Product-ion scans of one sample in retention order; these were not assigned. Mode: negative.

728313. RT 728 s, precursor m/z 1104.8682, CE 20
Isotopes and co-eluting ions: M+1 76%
141.0177 (7); 166.0614 (2); 242.9674 (3); 277.1832 (100); 278.1281 (8); 309.8931 (4); 310.2857 (5); 393.2783 (5); 419.2251 (2); 474.4454 (2); 498.2325 (8); 541.8531 (3); 690.9740 (3); 705.2050 (2); 742.2907 (2); 745.3602 (6); 766.4653 (2); 791.8661 (2); 806.7811 (4); 816.6802 (3); 915.9390 (2); 940.6645 (4); 942.9794 (7); 1013.9937 (4); 1016.3721 (5); 1028.8402 (4); 1095.5271 (5); 1104.8666 (48)

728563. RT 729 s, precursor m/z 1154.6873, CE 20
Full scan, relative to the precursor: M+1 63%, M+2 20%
57.0044 (7); 146.9469 (10); 212.7898 (5); 280.2649 (5); 325.1868 (11); 327.0444 (6); 327.1072 (6); 327.1827 (4); 389.3529 (9); 394.7199 (8); 446.2319 (11); 450.6877 (4); 516.9960 (5); 691.5605 (5); 757.4443 (6); 784.2974 (6); 826.6732 (7); 848.6552 (31); 914.1174 (3); 930.6528 (4); 975.4907 (5); 1012.6735 (7); 1012.9628 (5); 1032.0637 (4); 1072.5875 (3); 1094.6691 (100); 1095.6709 (9); 1096.8387 (4)

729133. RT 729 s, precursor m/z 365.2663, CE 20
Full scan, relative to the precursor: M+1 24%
59.0138 (19); 61.9887 (7); 96.9570 (4); 118.9662 (3); 141.0158 (9); 200.9506 (3); 207.1407 (3); 227.0523 (5); 229.9097 (3); 262.0823 (2); 283.2642 (100); 330.6742 (2)

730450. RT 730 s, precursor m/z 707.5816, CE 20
59.0138 (13); 646.6137 (5); 647.6182 (100); 648.6207 (5)

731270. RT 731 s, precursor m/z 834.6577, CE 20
59.0131 (21); 86.9291 (11); 101.0241 (33); 139.0972 (9); 187.0612 (29); 187.0974 (39); 187.1312 (37); 191.0847 (15); 223.0172 (20); 240.7370 (11); 246.1138 (16); 250.1810 (18); 283.2650 (34); 311.2892 (12); 367.4338 (13); 465.9527 (12); 499.1382 (14); 572.3538 (9); 578.5137 (11); 632.9645 (9); 670.8988 (12); 676.4441 (11); 758.3453 (12); 760.6212 (57); 761.6199 (42); 774.6039 (13); 784.6206 (24); 834.6537 (100)

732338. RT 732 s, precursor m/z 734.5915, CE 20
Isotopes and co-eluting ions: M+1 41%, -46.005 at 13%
59.0131 (3); 60.0183 (3); 61.9912 (2); 68.9959 (14); 86.0215 (4); 112.9854 (100); 235.2679 (3); 283.2634 (3); 407.2030 (3); 432.3829 (3); 487.2695 (2); 489.2581 (2); 646.6053 (4); 647.6663 (2)

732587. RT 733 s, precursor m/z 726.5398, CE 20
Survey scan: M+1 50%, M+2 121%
59.0131 (7); 61.9885 (8); 78.9183 (100); 211.2365 (6); 233.1988 (5); 267.9800 (4); 277.1843 (6); 282.2468 (7); 302.8921 (5); 338.2367 (10); 362.0782 (4); 448.9558 (5); 451.2541 (5); 464.9933 (6); 496.4341 (16); 565.4991 (5); 583.4807 (7); 592.4545 (7); 593.3674 (4); 594.3597 (4); 626.3620 (4); 666.5939 (7); 666.6320 (12); 666.9080 (5); 674.5975 (7); 706.5717 (6); 721.3441 (5); 726.5382 (8)

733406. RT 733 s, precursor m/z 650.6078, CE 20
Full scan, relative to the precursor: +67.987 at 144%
59.0148 (35); 84.9518 (19); 105.1009 (8); 116.9727 (7); 138.1440 (7); 164.9082 (6); 182.0299 (19); 223.0192 (8); 228.2373 (8); 240.9676 (6); 298.2658 (10); 320.7770 (8); 322.9655 (25); 325.1869 (8); 347.0094 (20); 360.8502 (8); 364.3500 (9); 367.0959 (7); 394.3680 (16); 443.0107 (6); 481.4497 (6); 515.7802 (5); 519.9400 (16); 564.5380 (8); 591.5765 (20); 607.5634 (6); 619.8996 (10); 650.6086 (100)

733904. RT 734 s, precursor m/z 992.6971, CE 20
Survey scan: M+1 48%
127.0385 (3); 162.9782 (8); 200.1965 (5); 259.0315 (5); 312.7961 (6); 325.2448 (14); 451.4102 (8); 502.4512 (3); 540.1317 (3); 645.9417 (3); 647.6119 (3); 666.9977 (6); 709.2175 (3); 807.1558 (4); 828.6923 (100); 829.0510 (3); 829.3111 (4); 829.6957 (7); 830.9631 (3); 842.6943 (3); 850.6737 (27); 883.1042 (4); 910.6819 (4); 911.6970 (3); 932.6785 (26); 933.6862 (6); 960.4579 (5); 992.6824 (5)

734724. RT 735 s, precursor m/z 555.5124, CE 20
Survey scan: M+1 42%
59.0135 (2); 141.0178 (3); 195.0246 (1); 223.1421 (1); 226.9638 (1); 227.0523 (2); 235.1077 (5); 247.9819 (1); 256.8358 (2); 266.9779 (2); 284.2640 (1); 312.1698 (1); 315.2986 (2); 342.3071 (2); 350.7226 (2); 356.9289 (1); 401.2513 (1); 418.3860 (3); 441.9488 (4); 444.4829 (2); 467.4243 (7); 495.2966 (4); 511.4904 (1); 517.2035 (2); 523.4399 (2); 524.6967 (1); 551.5871 (1); 555.5126 (100)

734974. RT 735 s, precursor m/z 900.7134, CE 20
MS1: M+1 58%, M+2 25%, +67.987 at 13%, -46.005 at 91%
61.9887 (4); 62.0572 (4); 394.9823 (3); 423.7939 (2); 470.0424 (4); 486.9013 (4); 745.1119 (4); 812.7029 (3); 826.6895 (6); 837.6844 (3); 840.6919 (100); 841.6972 (17); 900.7248 (7)

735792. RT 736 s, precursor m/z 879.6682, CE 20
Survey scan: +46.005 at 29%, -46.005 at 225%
59.0142 (25); 63.9937 (24); 80.9135 (40); 81.0824 (11); 223.8604 (12); 225.0669 (21); 241.2104 (38); 286.1185 (22); 293.8287 (13); 305.0244 (9); 308.8296 (9); 335.9851 (9); 388.0272 (24); 393.9195 (17); 487.2156 (11); 488.6664 (8); 541.9826 (29); 643.5504 (17); 672.1860 (17); 716.5269 (12); 764.0598 (19); 797.1065 (22); 797.6246 (41); 829.6512 (9); 833.0955 (16); 841.6855 (19); 857.9647 (32); 879.6663 (100)

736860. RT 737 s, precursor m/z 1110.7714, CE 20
164.1015 (29); 228.0457 (18); 280.9751 (25); 284.8612 (13); 297.1500 (16); 324.7736 (15); 406.8174 (19); 419.0325 (14); 437.3137 (20); 475.4600 (34); 500.2882 (20); 558.7844 (13); 828.6909 (18); 854.7057 (25); 865.4625 (23); 905.8863 (35); 933.3251 (31); 939.9827 (15); 988.1351 (21); 1028.7626 (19); 1028.8071 (16); 1029.7771 (24); 1050.9270 (13); 1057.5500 (18); 1070.9736 (36); 1073.2482 (22); 1074.7740 (24); 1110.7673 (100)

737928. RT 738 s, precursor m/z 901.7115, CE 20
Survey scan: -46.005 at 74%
61.9888 (26); 89.0247 (29); 188.9867 (14); 256.2354 (7); 281.2388 (18); 366.3427 (11); 367.3432 (16); 426.1699 (11); 431.1485 (9); 441.6962 (10); 571.0414 (25); 578.4311 (9); 613.2820 (19); 629.2912 (9); 638.4745 (11); 700.2493 (7); 718.1190 (9); 721.1580 (8); 737.9360 (7); 738.3174 (14); 819.1755 (9); 828.6486 (100); 841.6660 (27); 841.7352 (17); 842.7049 (29); 873.8251 (12); 881.2977 (8); 881.7501 (7)

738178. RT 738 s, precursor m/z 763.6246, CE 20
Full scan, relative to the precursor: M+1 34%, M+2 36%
68.9963 (6); 112.9849 (100); 113.9893 (3); 413.0371 (3); 481.4882 (3); 580.9659 (2); 582.9485 (2)

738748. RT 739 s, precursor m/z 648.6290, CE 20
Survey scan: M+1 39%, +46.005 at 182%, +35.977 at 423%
130.9417 (8); 141.0158 (9); 237.7918 (8); 258.0918 (12); 263.0276 (8); 265.0096 (8); 265.0322 (6); 274.1208 (4); 277.0233 (6); 291.2018 (4); 303.0491 (4); 310.2758 (5); 317.9030 (5); 319.0149 (8); 336.1278 (4); 344.0128 (5); 386.9431 (4); 387.9149 (4); 390.3756 (10); 394.1626 (7); 402.8599 (5); 441.0682 (5); 462.3967 (5); 483.2505 (6); 521.4861 (5); 547.6116 (4); 567.2606 (5); 648.6276 (100)

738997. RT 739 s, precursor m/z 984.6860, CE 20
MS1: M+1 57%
61.9895 (43); 83.0098 (13); 107.1028 (6); 115.8891 (8); 118.9693 (6); 134.8514 (8); 141.0165 (100); 143.9920 (15); 158.9740 (17); 172.7921 (6); 247.7231 (8); 278.1861 (10); 308.0953 (6); 476.0366 (16); 533.3289 (8); 542.1688 (8); 643.5327 (12); 661.4666 (13); 760.9606 (9); 786.5654 (7); 790.2048 (6); 810.0006 (11); 880.6010 (8); 889.4979 (14); 906.8895 (7); 911.1852 (9); 923.7105 (9); 984.6911 (13)

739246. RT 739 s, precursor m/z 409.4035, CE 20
46.8998 (4); 96.9921 (10); 122.9670 (2); 213.7590 (2); 272.9196 (2); 316.0344 (3); 327.1723 (4); 362.2751 (5); 377.2709 (4); 389.2713 (2); 407.4203 (2); 409.4026 (100)

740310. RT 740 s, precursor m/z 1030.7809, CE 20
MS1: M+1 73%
78.9562 (6); 111.8994 (4); 297.2227 (5); 303.2310 (3); 320.7718 (4); 439.2239 (5); 466.5609 (4); 528.9720 (4); 532.2944 (3); 583.5567 (6); 704.9009 (4); 753.9325 (8); 755.6462 (4); 828.4835 (6); 844.9152 (2); 855.9813 (6); 866.5773 (3); 866.6292 (19); 868.7883 (3); 898.8082 (5); 928.9464 (3); 948.5881 (5); 949.6194 (3); 950.1638 (3); 970.6682 (2); 1012.8760 (5); 1023.7969 (3); 1030.7843 (100)

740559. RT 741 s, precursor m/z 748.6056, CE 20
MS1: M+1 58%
48.9296 (4); 61.9888 (8); 68.9947 (34); 80.9148 (11); 85.1148 (3); 99.0255 (5); 112.9268 (4); 112.9850 (100); 113.9884 (6); 119.0357 (2); 187.0996 (3); 228.0805 (3); 234.0859 (8); 243.9762 (3); 284.0474 (3); 389.6925 (3); 418.2818 (4); 431.2859 (7); 458.9603 (7); 459.0181 (3); 470.0126 (4); 480.8170 (3); 502.2255 (4); 530.7963 (7); 555.5527 (2); 569.5308 (3); 627.9826 (2); 668.0574 (4)

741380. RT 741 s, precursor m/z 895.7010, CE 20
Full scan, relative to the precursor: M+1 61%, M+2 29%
59.0140 (100); 109.0645 (32); 116.9694 (31); 169.0072 (34); 179.9351 (34); 204.8064 (26); 317.2839 (68); 328.3404 (17); 343.3045 (22); 359.2932 (41); 361.3061 (27); 377.3055 (44); 381.3158 (67); 382.0104 (23); 397.3134 (26); 399.3300 (50); 403.0424 (22); 403.2646 (18); 415.3212 (29); 428.2742 (21); 433.3302 (30); 595.0121 (24); 649.2687 (19); 813.0104 (19); 814.3387 (20); 835.6980 (22); 845.7133 (24); 895.7029 (40)

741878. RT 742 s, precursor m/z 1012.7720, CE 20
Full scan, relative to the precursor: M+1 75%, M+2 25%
192.1042 (3); 219.7860 (3); 327.2331 (8); 328.2341 (4); 341.6925 (2); 349.3841 (3); 366.3829 (2); 450.5521 (2); 462.8902 (3); 511.2447 (2); 518.3564 (2); 576.0011 (3); 576.2381 (2); 578.0963 (1); 641.4528 (2); 687.2889 (2); 700.8636 (3); 715.5510 (5); 763.9545 (4); 772.5845 (5); 804.2257 (4); 849.1848 (3); 854.9853 (3); 886.2571 (2); 930.5355 (2); 961.3041 (2); 988.4282 (2); 1012.7724 (100)

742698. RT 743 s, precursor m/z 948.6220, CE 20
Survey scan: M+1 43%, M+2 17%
105.0194 (7); 112.9859 (6); 124.9866 (8); 162.9850 (8); 227.2097 (13); 230.1099 (7); 255.2312 (5); 309.7462 (4); 333.4013 (7); 377.1897 (18); 412.8954 (4); 444.2256 (5); 464.2245 (8); 563.7319 (6); 655.9332 (15); 664.6213 (5); 690.7552 (19); 721.7921 (7); 784.6170 (54); 785.0555 (9); 785.6270 (8); 785.8831 (6); 866.6242 (100); 867.3648 (6); 867.4192 (6); 867.6212 (8); 943.1813 (6); 948.6259 (48)

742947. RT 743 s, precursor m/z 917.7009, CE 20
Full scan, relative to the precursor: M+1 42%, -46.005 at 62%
61.9890 (100); 98.9497 (24); 110.8499 (9); 140.9106 (13); 171.1011 (16); 193.9446 (17); 219.8529 (8); 402.3089 (12); 429.6630 (10); 499.7605 (17); 502.1652 (17); 546.9893 (16); 553.7028 (8); 554.5913 (10); 611.0685 (11); 651.3044 (10); 691.7233 (12); 724.3990 (13); 742.9412 (11); 763.0898 (10); 774.4010 (12); 835.6686 (21); 842.5023 (12); 857.7265 (10); 886.6497 (8); 901.8836 (10); 902.5308 (11); 917.7026 (45)

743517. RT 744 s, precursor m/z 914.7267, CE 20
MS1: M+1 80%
44.0438 (8); 57.9501 (4); 94.0716 (7); 94.8930 (4); 135.0209 (11); 356.1187 (6); 381.2297 (13); 392.8512 (7); 406.2587 (10); 427.9648 (5); 580.7616 (8); 586.2036 (5); 602.6916 (4); 665.8000 (4); 667.2130 (10); 689.0299 (7); 692.6532 (9); 707.3197 (7); 725.0352 (9); 750.4427 (9); 772.9995 (5); 785.4286 (5); 789.1110 (4); 833.3085 (5); 854.7107 (100); 855.7148 (6); 873.9577 (7); 882.9185 (6)

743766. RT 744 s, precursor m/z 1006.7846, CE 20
95.0380 (12); 99.0220 (22); 156.8735 (9); 172.8468 (18); 236.0980 (21); 310.2797 (9); 364.9137 (11); 366.4487 (12); 408.9954 (23); 422.4830 (10); 477.4547 (17); 558.0710 (8); 569.6328 (8); 628.7906 (14); 633.6099 (7); 646.9752 (9); 648.7336 (9); 669.8210 (13); 680.1921 (16); 743.5096 (8); 776.7140 (13); 802.8168 (11); 842.2910 (32); 864.6905 (9); 874.9298 (7); 918.8163 (10); 925.7769 (11); 1006.7797 (100)

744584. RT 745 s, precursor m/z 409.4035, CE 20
80.9823 (5); 96.8592 (6); 143.0220 (8); 225.0096 (4); 237.7903 (5); 313.2573 (5); 315.2506 (7); 325.1814 (15); 327.1837 (6); 327.2270 (4); 389.2719 (16); 406.9856 (4); 409.4054 (100)

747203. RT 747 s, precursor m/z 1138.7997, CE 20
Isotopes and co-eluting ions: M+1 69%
138.1031 (7); 202.2313 (9); 408.9576 (23); 454.6506 (6); 483.6555 (11); 498.4139 (14); 504.0168 (26); 521.3367 (13); 532.2701 (9); 545.9621 (12); 549.8013 (11); 571.7054 (9); 584.7449 (9); 589.0983 (6); 622.4457 (17); 682.5869 (10); 723.4361 (8); 742.5801 (7); 743.5476 (9); 832.2256 (10); 857.0590 (14); 1041.1265 (10); 1056.8005 (100); 1056.8606 (11); 1078.7864 (24); 1128.1907 (9); 1129.9430 (8); 1138.8004 (81)

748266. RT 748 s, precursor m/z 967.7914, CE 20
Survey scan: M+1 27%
59.0143 (9); 122.9285 (2); 133.9708 (3); 141.0177 (6); 158.9696 (3); 237.1316 (2); 255.2304 (3); 275.1574 (3); 282.2500 (4); 283.7079 (2); 309.2765 (8); 310.2850 (4); 341.0162 (2); 355.3258 (2); 404.9663 (5); 425.7764 (2); 427.8428 (3); 440.9149 (3); 568.0143 (2); 703.0217 (2); 827.6410 (4); 830.9934 (3); 850.3684 (4); 867.6006 (2); 907.6560 (8); 953.3156 (2); 959.6379 (2); 967.7919 (100)

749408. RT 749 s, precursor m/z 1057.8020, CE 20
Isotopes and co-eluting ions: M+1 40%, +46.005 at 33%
51.9228 (4); 141.0189 (4); 143.0346 (6); 175.1615 (11); 264.8117 (10); 283.2674 (6); 320.3990 (17); 365.3322 (6); 431.9712 (3); 453.7842 (7); 480.4436 (11); 488.9663 (4); 500.5680 (7); 503.2043 (3); 586.6414 (6); 663.9454 (3); 674.6481 (8); 704.2090 (6); 751.3671 (7); 752.0813 (7); 753.4447 (4); 778.5176 (3); 831.4842 (5); 923.0456 (5); 931.9033 (8); 957.9669 (5); 977.1963 (5); 1057.8004 (100)

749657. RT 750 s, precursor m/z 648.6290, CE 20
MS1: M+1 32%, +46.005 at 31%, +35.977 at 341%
88.9794 (6); 131.9417 (8); 141.0153 (13); 146.9921 (4); 149.0311 (8); 150.1231 (8); 201.1379 (6); 211.0951 (5); 223.0176 (6); 241.0552 (5); 279.0298 (6); 305.0247 (8); 326.9499 (10); 347.0103 (9); 347.0751 (8); 349.3445 (6); 349.8709 (4); 392.3893 (20); 402.9576 (6); 425.0298 (5); 469.0034 (6); 475.8161 (5); 476.5672 (4); 488.5283 (6); 546.7268 (7); 617.4967 (6); 633.9513 (7); 648.6291 (100)

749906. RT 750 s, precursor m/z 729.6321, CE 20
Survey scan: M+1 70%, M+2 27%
59.0157 (4); 61.9883 (100); 69.9328 (5); 78.9193 (36); 80.9180 (19); 85.9109 (6); 141.0137 (13); 163.1902 (12); 193.0835 (9); 223.1323 (11); 230.9490 (6); 288.1087 (12); 291.0304 (11); 309.2769 (5); 319.0259 (9); 319.9153 (7); 347.0139 (21); 373.1433 (6); 424.4184 (7); 480.9312 (5); 482.9986 (8); 509.6509 (11); 521.7098 (10); 529.5718 (5); 560.0419 (8); 565.0366 (9); 566.2520 (6); 667.0468 (10)

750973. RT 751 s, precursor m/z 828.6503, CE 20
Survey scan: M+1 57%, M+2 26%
68.9966 (24); 78.9192 (8); 109.8774 (7); 112.9857 (100); 127.1287 (6); 131.9457 (9); 200.0551 (10); 245.2480 (8); 281.2490 (19); 331.6862 (9); 356.8077 (7); 367.3542 (9); 468.9810 (6); 534.0998 (8); 551.0083 (10); 564.4119 (9); 566.9956 (7); 574.0928 (10); 578.6730 (9); 582.8266 (6); 649.0220 (6); 649.9135 (6); 665.1049 (7); 695.9343 (7); 698.9783 (11); 747.4755 (6); 793.6865 (7); 828.6451 (95)

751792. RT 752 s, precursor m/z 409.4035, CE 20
96.9895 (20); 170.9786 (17); 325.1815 (8); 389.2722 (25); 407.2874 (11); 409.4049 (100)

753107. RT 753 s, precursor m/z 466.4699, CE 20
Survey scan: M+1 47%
59.0142 (29); 407.2815 (100); 466.4711 (15)

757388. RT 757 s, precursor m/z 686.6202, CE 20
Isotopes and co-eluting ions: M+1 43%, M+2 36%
59.0132 (100); 81.0462 (25); 141.0137 (49); 159.1887 (52); 168.1954 (19); 278.1803 (29); 347.0101 (38); 359.0034 (19); 363.8193 (24); 370.1043 (29); 379.8603 (27); 385.4412 (77); 441.0099 (15); 441.0391 (23); 441.0819 (28); 441.2727 (58); 485.4379 (36); 485.7289 (63); 497.4261 (54); 503.7685 (19); 523.0029 (27); 570.4020 (45); 588.4440 (18); 605.1931 (28); 627.0616 (24); 650.6354 (17); 659.4448 (44); 686.6201 (24)

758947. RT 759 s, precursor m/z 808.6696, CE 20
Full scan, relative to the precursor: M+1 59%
61.9887 (42); 68.9926 (44); 89.0203 (26); 89.0544 (27); 112.9863 (100); 145.0525 (17); 158.9747 (45); 227.1989 (13); 285.2080 (19); 291.8235 (16); 306.0936 (27); 359.3654 (22); 458.3183 (38); 482.0442 (12); 525.6447 (34); 542.0064 (28); 570.4430 (19); 572.6854 (14); 584.9590 (22); 612.8422 (11); 633.1393 (13); 645.0673 (30); 647.9035 (17); 657.5297 (12); 682.9965 (10); 687.4434 (24); 764.9531 (27); 808.6726 (41)

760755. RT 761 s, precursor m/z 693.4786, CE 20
59.0137 (100); 365.2661 (3); 365.9498 (2); 633.4575 (8)

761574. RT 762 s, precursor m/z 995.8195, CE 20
236.0732 (4); 245.9129 (8); 277.1861 (10); 281.2437 (8); 305.2129 (5); 357.9280 (29); 369.9512 (9); 379.9341 (13); 469.9444 (48); 471.6939 (4); 481.9616 (9); 502.5528 (4); 503.9639 (11); 508.2789 (4); 581.9569 (82); 593.9792 (10); 603.9598 (28); 665.4631 (9); 693.9702 (18); 705.9899 (11); 789.9819 (7); 805.9855 (20); 827.9999 (5); 930.8534 (5); 952.8755 (6); 980.3056 (4); 982.6244 (5); 995.8248 (100)

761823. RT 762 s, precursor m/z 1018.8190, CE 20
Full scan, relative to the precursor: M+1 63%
61.9888 (4); 67.0337 (6); 80.9152 (9); 98.9563 (23); 141.0137 (25); 150.9033 (12); 171.0012 (6); 171.0648 (12); 247.2930 (6); 366.8216 (5); 453.7334 (7); 466.1332 (7); 524.9844 (10); 601.8921 (5); 606.2194 (4); 616.6076 (11); 637.6138 (5); 660.5339 (7); 664.4067 (8); 711.6968 (11); 721.5710 (16); 724.4368 (12); 854.9866 (7); 855.6051 (5); 889.6429 (5); 937.1092 (10); 958.7609 (7); 1018.8185 (100)

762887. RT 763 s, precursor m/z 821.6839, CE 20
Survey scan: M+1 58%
60.0185 (17); 83.0498 (38); 89.0252 (22); 112.9824 (20); 113.0230 (15); 127.0388 (37); 141.0140 (26); 145.0492 (9); 208.1723 (11); 215.0885 (16); 217.9151 (8); 310.2794 (27); 348.1120 (7); 442.9466 (8); 453.0472 (20); 456.9440 (14); 457.3169 (6); 488.0235 (10); 523.1057 (19); 566.5004 (9); 583.4485 (9); 608.5352 (7); 612.7644 (9); 657.2347 (14); 718.2569 (8); 754.0947 (14); 772.5857 (16); 821.6879 (100)

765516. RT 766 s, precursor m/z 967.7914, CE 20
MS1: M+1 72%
60.9806 (20); 61.9888 (23); 100.9961 (11); 198.2504 (12); 222.9762 (12); 249.8516 (8); 266.7323 (7); 273.9948 (13); 291.2020 (10); 294.1447 (7); 353.9125 (8); 358.7140 (18); 405.3120 (7); 408.7473 (21); 427.5052 (15); 499.5115 (10); 578.5896 (18); 594.2498 (9); 641.8771 (22); 649.7448 (7); 676.9791 (30); 776.3564 (11); 825.6552 (16); 885.7815 (19); 907.6545 (27); 908.6474 (11); 962.8350 (17); 967.7925 (100)

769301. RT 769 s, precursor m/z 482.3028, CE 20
59.0140 (43); 61.0184 (11); 61.9886 (100); 101.0033 (9); 141.0177 (26); 180.0227 (5); 182.9735 (10); 183.0041 (10); 194.1572 (7); 195.0238 (12); 223.0179 (3); 265.1797 (4); 268.8878 (3); 284.2648 (3); 286.0837 (5); 305.0009 (5); 305.2194 (8); 317.2469 (4); 317.9510 (5); 319.0144 (23); 319.0396 (7); 331.0603 (4); 350.3929 (4); 364.1846 (5); 421.2939 (8); 422.2998 (77); 423.2985 (12); 467.2673 (5)

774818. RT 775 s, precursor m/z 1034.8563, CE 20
61.9888 (5); 68.9946 (11); 83.0128 (9); 100.9322 (2); 112.9047 (3); 112.9854 (100); 113.9882 (14); 114.0186 (6); 157.9897 (2); 339.2091 (3); 352.2802 (2); 424.1636 (4); 561.2552 (5); 576.6678 (6); 594.2752 (4); 608.5578 (4); 687.0532 (4); 725.5853 (2); 752.6053 (3); 770.6066 (3); 774.9822 (2); 788.9362 (4); 873.2706 (3); 902.9703 (4); 913.2221 (2); 949.1981 (2); 952.1471 (7); 1034.8560 (16)

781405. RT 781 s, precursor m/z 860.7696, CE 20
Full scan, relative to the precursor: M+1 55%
59.0136 (37); 116.9728 (5); 165.0556 (5); 200.1831 (5); 253.2137 (15); 253.9769 (4); 255.2325 (100); 269.0015 (7); 279.2365 (8); 281.2550 (4); 336.1824 (10); 359.0635 (4); 422.1332 (4); 427.0107 (4); 452.4534 (4); 510.2801 (4); 543.2298 (7); 670.2692 (6); 670.8990 (8); 729.8159 (7); 735.9307 (7); 736.9492 (6); 778.9171 (7); 778.9469 (5); 786.6440 (7); 800.5561 (4); 801.6661 (7); 856.1854 (5)

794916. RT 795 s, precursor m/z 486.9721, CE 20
59.0131 (11); 116.9715 (100); 125.0960 (9); 141.0197 (25); 143.9879 (8); 158.9609 (9); 165.7930 (9); 240.9646 (31); 240.9778 (27); 256.2361 (11); 271.7689 (12); 277.1841 (10); 290.2370 (12); 302.2093 (18); 319.0192 (22); 322.9727 (13); 323.1663 (13); 344.9872 (12); 366.8170 (12); 405.1581 (8); 405.3035 (20); 412.2749 (12); 413.3691 (9); 424.2996 (17); 426.3926 (41); 451.8028 (10); 468.2289 (8); 478.2603 (14)

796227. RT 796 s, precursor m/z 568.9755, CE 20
59.0136 (43); 105.0165 (10); 116.1099 (14); 116.9727 (24); 141.0178 (47); 158.9564 (13); 194.9567 (16); 208.0366 (13); 223.0179 (24); 224.9680 (19); 240.9626 (64); 240.9947 (13); 265.1401 (21); 279.0040 (11); 296.9644 (14); 298.9168 (12); 305.0248 (31); 322.8914 (15); 322.9669 (100); 323.9663 (24); 337.2597 (14); 365.2647 (25); 387.0051 (12); 404.9482 (24); 449.8400 (21); 546.2466 (24); 549.4076 (12); 552.6524 (39)

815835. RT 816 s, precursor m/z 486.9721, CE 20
59.0144 (6); 60.9660 (14); 61.9888 (8); 91.0594 (14); 116.9727 (100); 118.9699 (22); 141.0176 (38); 173.1202 (5); 179.2227 (5); 183.0013 (10); 183.1752 (7); 196.1171 (16); 198.9753 (15); 239.8847 (6); 240.9633 (69); 241.9507 (23); 253.0248 (12); 255.2302 (8); 275.9362 (4); 303.3568 (2); 322.9663 (12); 365.2705 (11); 390.1630 (5); 405.2070 (12); 438.6997 (6); 440.8952 (3); 464.4991 (18)

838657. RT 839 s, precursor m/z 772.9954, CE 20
59.0132 (49); 205.0313 (35); 258.1307 (26); 265.0096 (21); 319.0150 (33); 347.0088 (72); 403.2087 (24); 420.7563 (55); 428.9793 (23); 429.0111 (33); 441.0025 (28); 469.6963 (26); 471.9810 (18); 483.0193 (100); 483.0903 (34); 511.0166 (17); 526.9919 (49); 527.9830 (22); 565.0182 (21); 565.0612 (36); 607.0958 (19); 607.8545 (24); 647.0195 (28); 650.9855 (27); 691.2939 (22); 697.0413 (24); 713.4888 (23); 732.6251 (22)

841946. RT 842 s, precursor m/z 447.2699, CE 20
59.0131 (15); 61.9887 (23); 91.8737 (23); 93.0031 (21); 116.9728 (40); 118.9693 (100); 119.0488 (30); 130.9895 (24); 141.0171 (87); 142.0224 (20); 159.8339 (13); 200.9704 (26); 226.2311 (7); 244.9794 (9); 247.1018 (11); 266.9819 (21); 282.9709 (18); 283.2664 (67); 285.0325 (8); 305.2130 (29); 321.6670 (5); 325.1746 (14); 325.3376 (27); 338.0074 (5); 340.0095 (16); 365.2660 (17); 365.3392 (23); 382.4248 (3)

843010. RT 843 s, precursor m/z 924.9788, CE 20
59.0156 (28); 61.9861 (28); 178.2238 (21); 202.1912 (18); 277.0247 (21); 433.1872 (18); 548.5966 (15); 557.4874 (16); 564.8797 (20); 588.7559 (27); 635.0369 (24); 635.8865 (34); 678.9735 (35); 679.9749 (29); 680.4009 (17); 681.5069 (15); 704.9747 (25); 733.9143 (16); 752.9966 (15); 760.9719 (100); 761.0470 (19); 761.9198 (41); 796.0974 (17); 842.9770 (74); 876.5468 (22); 881.0068 (18); 909.8329 (16); 924.9838 (25)

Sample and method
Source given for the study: Mesocricetus auratus
Mass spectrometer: Agilent 6545 QTOF
Sample: material: Brain; chromatography: Reversed phase; Agilent InfinityLab Poroshell 120 EC-C18 (100 x 3mm,2.7um)
Project: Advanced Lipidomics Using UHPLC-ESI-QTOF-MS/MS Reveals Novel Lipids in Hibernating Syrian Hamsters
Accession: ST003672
